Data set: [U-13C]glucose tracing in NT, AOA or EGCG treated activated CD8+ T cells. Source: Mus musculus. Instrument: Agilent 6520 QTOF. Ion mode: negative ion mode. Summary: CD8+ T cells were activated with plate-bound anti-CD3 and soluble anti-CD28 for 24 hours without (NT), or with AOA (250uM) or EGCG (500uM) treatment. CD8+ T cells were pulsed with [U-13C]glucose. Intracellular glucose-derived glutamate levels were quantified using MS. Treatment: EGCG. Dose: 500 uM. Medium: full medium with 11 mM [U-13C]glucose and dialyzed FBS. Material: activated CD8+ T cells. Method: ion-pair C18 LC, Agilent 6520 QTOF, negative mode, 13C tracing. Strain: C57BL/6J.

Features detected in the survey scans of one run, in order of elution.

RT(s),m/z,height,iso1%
144,326.998,1.6e3,-
144,395.000,1.5e3,-
144,445.003,1.1e3,-
144,213.002,1.1e3,-
144,365.010,1.1e3,-
144,427.003,1.1e3,-
144,253.001,1.3e3,-
144,238.997,1.3e3,-
145,264.995,2.1e3,-
145,280.996,1.9e3,-
145,162.995,1.3e3,-
145,407.000,1.2e3,-
145,273.011,1.9e3,-
145,283.002,1.6e3,-
145,337.009,1.7e3,-
145,236.992,1.3e3,-
146,387.012,1.4e3,-
146,407.007,1.1e3,-
146,278.996,1.4e3,-
146,321.007,1.3e3,-
146,371.002,1.2e3,-
146,225.001,1.1e3,-
146,252.998,1.1e3,-
146,209.003,2.6e3,-
146,423.004,1.6e3,-
146,376.999,1.2e3,-
146,191.008,1.3e3,-
146,441.003,1.2e3,-
147,391.002,1.6e3,-
147,228.996,1.5e3,-
147,419.008,1.4e3,-
147,395.004,1.2e3,-
147,413.006,1.2e3,-
147,453.007,1.2e3,-
147,224.996,1.2e3,-
147,318.998,1.6e3,-
147,192.996,1.5e3,-
147,433.012,1.4e3,-
147,285.006,1.2e3,-
147,365.003,1.1e3,-
147,357.001,1.7e3,-
147,250.998,1.5e3,-
147,329.000,1.2e3,-
148,287.001,1.5e3,-
148,369.002,1.5e3,-
148,435.008,1.4e3,-
148,246.995,1.7e3,-
148,371.005,1.3e3,-
148,346.998,1.2e3,-
148,344.995,1.2e3,-
148,234.993,1.2e3,-
148,306.999,1.7e3,-
148,411.003,1.4e3,-
148,455.007,1.3e3,-
149,218.990,1.9e3,-
149,381.003,1.5e3,-
149,465.011,1.1e3,-
149,197.807,1.2e3,-
149,244.994,2.6e3,-
149,371.010,1.3e3,-
149,361.001,1.5e3,-
149,417.008,1.3e3,-
149,276.997,2.4e3,-
149,321.003,1.7e3,-
149,251.003,1.3e3,-
150,256.997,1.6e3,-
150,285.001,1.5e3,-
150,389.001,1.5e3,-
150,371.004,1.4e3,-
150,378.997,1.4e3,-
150,303.003,1.3e3,-
150,397.006,1.1e3,-
150,333.005,1.5e3,-
150,380.996,1.2e3,-
150,344.995,1.2e3,-
151,363.002,1.5e3,-
151,377.003,1.2e3,-
151,425.004,1.1e3,-
151,180.989,1.8e3,-
151,337.002,1.5e3,-
151,168.999,1.4e3,-
151,351.002,1.7e3,-
151,385.001,1.3e3,-
151,298.999,1.3e3,-
151,323.005,2.1e3,-
151,285.003,1.2e3,-
151,415.010,1.2e3,-
152,324.998,1.7e3,-
152,294.997,1.6e3,-
152,278.993,1.3e3,-
152,292.997,1.2e3,-
152,274.995,1.3e3,-
152,191.004,1.2e3,-
152,367.005,1.2e3,-
153,280.995,2.0e3,-
153,399.008,1.3e3,-
153,395.001,1.2e3,-
153,168.994,1.6e3,-
153,317.007,1.5e3,-
153,367.002,1.3e3,-
